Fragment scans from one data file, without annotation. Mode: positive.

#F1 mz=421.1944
(70.0657, 382)
(84.0450, 1000)
(84.0816, 471)
(84.9604, 234)
(86.0972, 151)
(95.0610, 224)
(110.0718, 306)
(119.0498, 77)
(130.0507, 449)
(134.0971, 455)
(136.0654, 111)
(140.0026, 108)
(152.0576, 142)
(167.9981, 230)

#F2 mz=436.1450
(70.0657, 382)
(84.0450, 1000)
(84.0816, 471)
(86.0972, 151)
(95.0610, 224)
(110.0718, 306)
(119.0498, 80)
(129.1031, 76)
(130.0507, 449)
(134.0971, 455)
(136.0654, 111)
(140.0026, 108)
(152.0576, 142)
(167.9981, 230)

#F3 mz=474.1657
(70.0657, 382)
(72.0812, 252)
(84.0450, 1000)
(84.0816, 471)
(84.9604, 234)
(86.0972, 151)
(95.0610, 224)
(110.0718, 306)
(130.0507, 449)
(134.0971, 455)
(136.0654, 111)
(140.0026, 108)
(152.0576, 142)
(167.9981, 230)

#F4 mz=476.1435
(70.0657, 382)
(72.0812, 252)
(84.0450, 1000)
(84.0816, 471)
(84.9604, 234)
(86.0972, 151)
(95.0610, 224)
(110.0718, 306)
(130.0507, 449)
(134.0971, 455)
(136.0654, 111)
(140.0026, 108)
(152.0576, 142)
(167.9981, 230)

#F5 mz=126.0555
(119.0502, 729)
(121.9918, 1000)

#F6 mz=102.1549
(57.0710, 54)
(84.9605, 1000)
(89.0603, 93)
(97.9697, 107)

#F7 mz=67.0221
(57.0710, 1000)
(60.0473, 256)

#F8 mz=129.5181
(82.0542, 33)
(84.0450, 1000)
(84.9605, 318)
(86.0972, 150)
(89.0604, 49)
(121.9917, 31)

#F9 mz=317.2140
(56.0502, 75)
(83.0611, 75)
(84.0450, 1000)
(84.9604, 234)
(86.0972, 151)
(110.0718, 306)
(119.0498, 80)
(124.0874, 68)
(129.1031, 76)
(130.0507, 449)
(140.0026, 108)
(152.0576, 142)
(156.0777, 70)
(167.9981, 230)

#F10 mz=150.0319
(70.0658, 319)
(72.0813, 186)
(83.0610, 53)
(84.0450, 1000)
(84.0816, 386)
(86.0972, 150)
(89.0604, 49)
(95.0612, 146)
(110.0719, 250)
(119.0731, 50)
(130.0509, 436)
(134.0972, 278)
(136.0661, 92)
(140.0026, 131)

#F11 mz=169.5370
(84.0450, 1000)
(110.0721, 240)
(121.9918, 35)
(130.0508, 385)
(140.0026, 145)
(167.9984, 255)

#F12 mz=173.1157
(56.0503, 60)
(70.0658, 319)
(72.0813, 186)
(84.0450, 1000)
(84.0816, 386)
(86.0972, 150)
(95.0612, 146)
(110.0719, 250)
(130.0509, 436)
(134.0972, 278)
(136.0661, 92)
(140.0026, 131)
(152.0574, 115)
(167.9983, 263)

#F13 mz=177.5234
(84.0450, 1000)
(84.9605, 318)
(86.0972, 150)
(89.0604, 49)
(121.9917, 31)
(130.0509, 436)
(140.0026, 131)
(167.9983, 263)

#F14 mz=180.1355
(57.0709, 104)
(89.0606, 258)
(121.9918, 136)
(133.0863, 116)
(140.0026, 569)
(167.9984, 1000)

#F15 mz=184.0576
(56.0503, 60)
(57.0710, 38)
(83.0610, 53)
(84.0450, 1000)
(86.0972, 150)
(89.0604, 49)
(110.0719, 250)
(119.0731, 50)
(124.0874, 43)
(129.1032, 47)
(130.0509, 436)
(140.0026, 131)
(152.0574, 115)
(167.9983, 263)

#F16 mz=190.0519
(57.0709, 53)
(84.9605, 1000)
(86.0971, 351)
(121.9918, 69)
(133.0863, 59)
(140.0026, 290)
(167.9984, 509)

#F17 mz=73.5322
(57.0710, 97)
(66.0198, 410)
(68.9829, 1000)
(70.0659, 438)

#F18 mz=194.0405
(70.0658, 319)
(83.0610, 53)
(84.0450, 1000)
(84.0816, 386)
(86.0972, 150)
(89.0604, 49)
(95.0612, 146)
(110.0719, 250)
(119.0731, 50)
(130.0509, 436)
(134.0972, 278)
(140.0026, 131)
(152.0574, 115)
(167.9983, 263)

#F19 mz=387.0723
(56.0502, 75)
(70.0657, 382)
(83.0611, 75)
(84.0450, 1000)
(84.0816, 471)
(86.0972, 151)
(95.0610, 224)
(110.0718, 306)
(119.0731, 72)
(130.0507, 449)
(134.0971, 455)
(140.0026, 108)
(152.0576, 142)
(167.9981, 230)

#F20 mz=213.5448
(82.0542, 33)
(84.0450, 1000)
(86.0972, 150)
(89.0604, 49)
(121.9917, 31)
(130.0509, 436)
(140.0026, 131)
(167.9983, 263)

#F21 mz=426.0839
(82.0542, 33)
(84.0450, 1000)
(84.0816, 386)
(84.9605, 318)
(86.0972, 150)
(110.0719, 250)
(121.9917, 31)
(130.0509, 436)
(140.0026, 131)
(167.9983, 263)

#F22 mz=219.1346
(70.0658, 319)
(72.0813, 186)
(83.0610, 53)
(84.0450, 1000)
(84.0816, 386)
(95.0612, 146)
(110.0719, 250)
(119.0731, 50)
(129.1032, 47)
(130.0509, 436)
(134.0972, 278)
(140.0026, 131)
(152.0574, 115)
(167.9983, 263)

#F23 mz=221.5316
(57.0710, 72)
(84.9605, 1000)
(86.0972, 474)
(89.0604, 155)
(91.0551, 154)
(121.9917, 99)
(133.0863, 69)
(140.0026, 412)
(167.9983, 829)
(182.0824, 46)

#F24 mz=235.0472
(84.0450, 1000)
(86.0971, 176)
(110.0721, 240)
(121.9918, 35)
(130.0508, 385)
(140.0026, 145)
(167.9984, 255)

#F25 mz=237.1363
(57.0709, 270)
(91.0549, 1000)
(92.0581, 41)
(133.0863, 299)
(165.0561, 37)
(182.0831, 265)

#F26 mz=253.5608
(57.0709, 53)
(84.9605, 1000)
(91.0549, 197)
(133.0863, 59)
(182.0831, 52)

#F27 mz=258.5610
(57.0710, 38)
(70.0658, 319)
(84.0450, 1000)
(84.0816, 386)
(84.9605, 318)
(86.0972, 150)
(89.0604, 49)
(110.0719, 250)
(129.1032, 47)
(130.0509, 436)
(136.0661, 92)
(140.0026, 131)
(152.0574, 115)
(167.9983, 263)

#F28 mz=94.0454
(66.0198, 63)
(68.9829, 153)
(70.0659, 67)
(84.0814, 286)
(84.9603, 1000)

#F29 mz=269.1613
(82.0542, 677)
(91.0551, 1000)
(102.0560, 616)
(113.0352, 52)
(119.0505, 300)
(121.9917, 642)
(123.0471, 69)
(133.0863, 450)
(165.0572, 38)
(169.0032, 126)
(182.0824, 300)

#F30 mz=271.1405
(57.0710, 38)
(82.0542, 33)
(83.0610, 53)
(84.0450, 1000)
(110.0719, 250)
(121.9917, 31)
(130.0509, 436)
(140.0026, 131)
(152.0574, 115)
(167.9983, 263)

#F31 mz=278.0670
(56.0503, 60)
(57.0710, 38)
(82.0542, 33)
(84.0450, 1000)
(86.0972, 150)
(89.0604, 49)
(110.0719, 250)
(121.9917, 31)
(129.1032, 47)
(130.0509, 436)
(140.0026, 131)
(152.0574, 115)
(167.9983, 263)

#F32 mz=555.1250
(56.0503, 60)
(57.0710, 38)
(82.0542, 33)
(84.0450, 1000)
(84.9605, 318)
(86.0972, 150)
(89.0604, 49)
(102.0560, 30)
(110.0719, 250)
(121.9917, 31)
(130.0509, 436)
(140.0026, 131)
(152.0574, 115)
(167.9983, 263)

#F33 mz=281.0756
(70.0658, 319)
(72.0813, 186)
(82.0542, 33)
(83.0610, 53)
(84.0450, 1000)
(84.0816, 386)
(95.0612, 146)
(110.0719, 250)
(119.0731, 50)
(129.1032, 47)
(130.0509, 436)
(140.0026, 131)
(152.0574, 115)
(167.9983, 263)

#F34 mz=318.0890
(56.0503, 60)
(83.0610, 53)
(84.0450, 1000)
(84.0816, 386)
(84.9605, 318)
(86.0972, 150)
(95.0612, 146)
(110.0719, 250)
(119.0505, 65)
(130.0509, 436)
(134.0972, 278)
(140.0026, 131)
(152.0574, 115)
(167.9983, 263)

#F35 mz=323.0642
(56.0503, 60)
(70.0658, 319)
(83.0610, 53)
(84.0450, 1000)
(84.0816, 386)
(86.0972, 150)
(95.0612, 146)
(110.0719, 250)
(119.0731, 50)
(130.0509, 436)
(134.0972, 278)
(140.0026, 131)
(152.0574, 115)
(167.9983, 263)

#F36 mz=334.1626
(56.0503, 60)
(83.0610, 53)
(84.0450, 1000)
(84.0816, 386)
(86.0972, 150)
(89.0604, 49)
(110.0719, 250)
(119.0505, 65)
(124.0874, 43)
(129.1032, 47)
(130.0509, 436)
(140.0026, 131)
(152.0574, 115)
(167.9983, 263)

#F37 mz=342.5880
(82.0542, 33)
(84.0450, 1000)
(86.0972, 150)
(89.0604, 49)
(121.9917, 31)
(130.0509, 436)
(140.0026, 131)
(167.9983, 263)

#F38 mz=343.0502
(57.0710, 72)
(69.0708, 31)
(84.9605, 1000)
(86.0972, 474)
(121.9917, 99)
(133.0863, 69)
(140.0026, 412)
(167.9983, 829)

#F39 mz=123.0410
(66.0199, 59)
(68.9829, 152)
(70.0658, 73)
(84.0815, 329)
(84.9604, 1000)
(110.0716, 39)

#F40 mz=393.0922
(56.0503, 43)
(83.0610, 38)
(84.0450, 1000)
(84.9605, 229)
(86.0972, 109)
(95.0612, 105)
(110.0719, 180)
(119.0505, 47)
(129.1032, 34)
(130.0509, 317)
(134.0972, 201)
(140.0026, 94)
(152.0574, 83)
(167.9983, 190)

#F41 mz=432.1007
(56.0503, 60)
(70.0658, 319)
(83.0610, 53)
(84.0450, 1000)
(84.0816, 386)
(84.9605, 318)
(86.0972, 150)
(110.0719, 250)
(119.0505, 65)
(130.0509, 436)
(136.0661, 92)
(140.0026, 131)
(152.0574, 115)
(167.9983, 263)

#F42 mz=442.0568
(82.0542, 33)
(84.0450, 1000)
(84.9605, 318)
(86.0972, 150)
(89.0604, 49)
(110.0719, 250)
(121.9917, 31)
(130.0509, 436)
(140.0026, 131)
(152.0574, 115)
(167.9983, 263)

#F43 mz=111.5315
(57.0710, 1000)

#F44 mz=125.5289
(57.0710, 1000)
(121.9920, 504)

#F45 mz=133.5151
(57.0710, 56)
(84.9604, 1000)
(89.0606, 128)
(91.0550, 213)
(119.0500, 51)

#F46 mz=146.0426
(84.0450, 1000)
(119.0500, 43)
(133.0867, 43)
(140.0026, 170)

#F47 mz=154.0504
(77.0393, 208)
(91.0550, 1000)
(119.0500, 238)
(123.0452, 162)
(133.0867, 238)

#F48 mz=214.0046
(84.0450, 1000)
(102.1280, 35)
(110.0721, 267)
(119.0500, 43)
(130.0507, 326)
(133.0867, 43)
(140.0026, 170)
(167.9984, 257)

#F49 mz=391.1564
(57.0710, 48)
(70.0659, 290)
(84.0450, 1000)
(84.0816, 360)
(91.0550, 182)
(95.0508, 67)
(110.0721, 267)
(119.0500, 43)
(130.0507, 326)
(133.0867, 43)
(140.0026, 170)
(152.0578, 89)
(167.9984, 257)
(182.0826, 41)

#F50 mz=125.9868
(84.9604, 1000)

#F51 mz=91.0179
(57.0710, 56)
(84.9604, 1000)

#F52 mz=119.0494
(77.0397, 45)
(84.9604, 1000)
(91.0549, 236)
(119.0500, 57)

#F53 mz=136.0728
(77.0397, 189)
(91.0549, 1000)
(123.0457, 199)

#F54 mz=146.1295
(77.0397, 45)
(84.9604, 1000)
(91.0549, 236)
(102.1282, 39)
(119.0500, 57)
(123.0457, 47)
(133.0866, 57)

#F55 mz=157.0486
(57.0708, 74)
(70.0657, 390)
(77.0393, 70)
(84.0451, 1000)
(84.0817, 476)
(91.0550, 339)
(95.0500, 112)
(110.0721, 326)
(119.0501, 81)
(123.0455, 63)
(130.0507, 329)
(133.0868, 68)
(140.0027, 158)
(152.0578, 96)

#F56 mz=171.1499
(77.0393, 206)
(91.0550, 1000)
(119.0501, 238)
(123.0455, 186)
(165.0555, 66)

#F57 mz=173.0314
(84.9604, 1000)
(123.0457, 47)
(136.0637, 503)

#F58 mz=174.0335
(77.0393, 50)
(84.9605, 1000)
(91.0550, 245)
(123.0455, 46)
(133.0868, 49)

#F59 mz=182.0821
(77.0397, 45)
(84.9604, 1000)
(91.0549, 236)
(119.0500, 57)
(123.0457, 47)
(133.0866, 57)
(182.0827, 47)

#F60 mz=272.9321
(66.0198, 63)
(68.9829, 153)
(70.0659, 67)
(84.0814, 286)
(84.9603, 1000)
(110.0718, 31)
(155.9019, 163)
(185.9127, 70)
(229.9059, 126)
